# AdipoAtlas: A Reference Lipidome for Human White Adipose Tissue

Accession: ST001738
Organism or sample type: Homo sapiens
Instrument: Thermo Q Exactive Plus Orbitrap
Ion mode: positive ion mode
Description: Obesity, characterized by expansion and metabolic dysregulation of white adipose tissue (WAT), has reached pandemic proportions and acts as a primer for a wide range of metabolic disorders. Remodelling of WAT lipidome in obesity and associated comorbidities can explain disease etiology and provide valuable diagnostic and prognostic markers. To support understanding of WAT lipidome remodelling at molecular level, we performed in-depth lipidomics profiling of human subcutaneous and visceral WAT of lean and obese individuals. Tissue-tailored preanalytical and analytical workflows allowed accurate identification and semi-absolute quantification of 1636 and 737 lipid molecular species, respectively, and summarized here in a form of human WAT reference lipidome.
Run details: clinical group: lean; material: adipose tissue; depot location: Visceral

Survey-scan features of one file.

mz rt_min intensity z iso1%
154.098 3.83 3.1e5 - -
169.145 3.83 3.0e5 - -
181.109 3.83 2.3e5 - -
164.093 3.83 2.2e5 - -
793.557 3.85 6.3e5 - -
755.579 3.86 1.5e6 - -
796.586 3.86 8.9e5 1 53
790.537 3.86 7.5e5 1 54
629.099 3.86 3.7e5 - -
256.275 3.86 2.9e5 - -
745.517 3.86 2.8e5 2 83
764.523 3.87 1.7e6 1 45
304.293 3.87 4.6e5 - -
620.090 3.87 4.5e5 - -
716.981 3.87 3.2e5 2 68
920.615 3.87 3.0e5 - -
382.749 3.87 2.6e5 - -
694.968 3.87 2.6e5 - -
741.563 3.87 2.4e5 - -
782.464 3.87 2.4e5 - -
794.570 3.88 1.1e6 1 50
756.592 3.88 8.8e5 1 53
783.610 3.88 2.5e5 - -
764.491 3.88 2.5e5 1 39
754.576 3.89 2.6e6 - -
780.459 3.89 2.3e6 - -
899.104 3.89 2.6e5 - -
339.159 3.89 2.5e5 - -
163.098 3.89 1.7e6 - -
740.560 3.89 4.4e5 - -
179.093 3.89 2.6e5 - -
223.064 3.89 2.3e5 - -
214.095 3.90 4.0e5 - -
782.607 3.90 3.7e5 - -
383.757 3.90 3.5e5 - -
199.006 3.90 2.4e5 - -
349.224 3.91 7.8e5 - -
360.269 3.91 5.6e5 1 33
701.393 3.91 3.0e5 - -
766.506 3.91 2.9e5 1 50
617.399 3.91 2.7e5 - -
742.575 3.91 2.6e5 - -
496.348 3.93 1.6e6 1 32
696.438 3.94 2.6e6 - -
368.425 3.94 2.3e6 1 34
272.259 3.94 8.5e5 - -
717.563 3.94 5.9e5 - -
214.084 3.94 4.7e5 - -
286.311 3.94 3.5e5 - -
355.722 3.94 3.5e5 - -
501.304 3.94 3.4e5 - -
460.282 3.94 2.3e5 - -
348.723 3.95 2.3e6 - -
228.244 3.95 3.2e5 - -
202.217 3.95 3.2e5 - -
705.552 3.95 2.4e5 - -
771.574 3.95 6.9e5 - -
359.714 3.95 5.4e5 2 35
321.290 3.95 4.9e5 1 21
759.610 3.95 2.5e5 - -
732.509 3.95 2.3e5 - -
716.560 3.96 1.1e6 - -
698.512 3.96 1.1e6 1 50
256.264 3.96 2.4e5 - -
733.517 3.96 2.3e5 2 80
358.239 3.97 7.1e5 - -
355.220 3.97 6.7e5 - -
369.741 3.97 3.6e5 - -
688.528 3.97 3.5e5 - -
226.253 3.97 2.7e5 - -
738.507 3.98 2.7e5 - -
214.085 3.99 4.0e5 - -
242.284 3.99 3.6e5 - -
364.225 3.99 2.3e5 - -
239.212 4.00 1.2e6 1 20
738.474 4.00 3.8e5 1 40
167.129 4.00 3.3e5 - -
506.288 4.00 2.6e5 - -
198.997 4.00 2.3e5 - -
194.140 4.00 2.2e5 - -
675.516 4.01 7.5e5 - -
340.394 4.01 5.2e5 1 25
772.587 4.01 5.0e5 - -
758.607 4.01 4.3e5 - -
209.201 4.01 3.8e5 - -
210.097 4.02 7.8e5 - -
214.095 4.02 2.9e5 - -
219.018 4.02 6.1e5 - -
316.212 4.02 5.5e5 1 20
193.071 4.02 5.5e5 - -
674.512 4.03 2.0e6 - -
770.571 4.03 1.2e6 - -
306.279 4.03 1.0e6 1 21
332.237 4.03 5.2e5 - -
692.407 4.03 3.5e5 - -
562.568 4.03 3.0e5 - -
346.707 4.03 2.7e5 - -
773.589 4.03 2.7e5 - -
782.500 4.03 2.3e5 - -
748.576 4.04 8.2e5 1 21
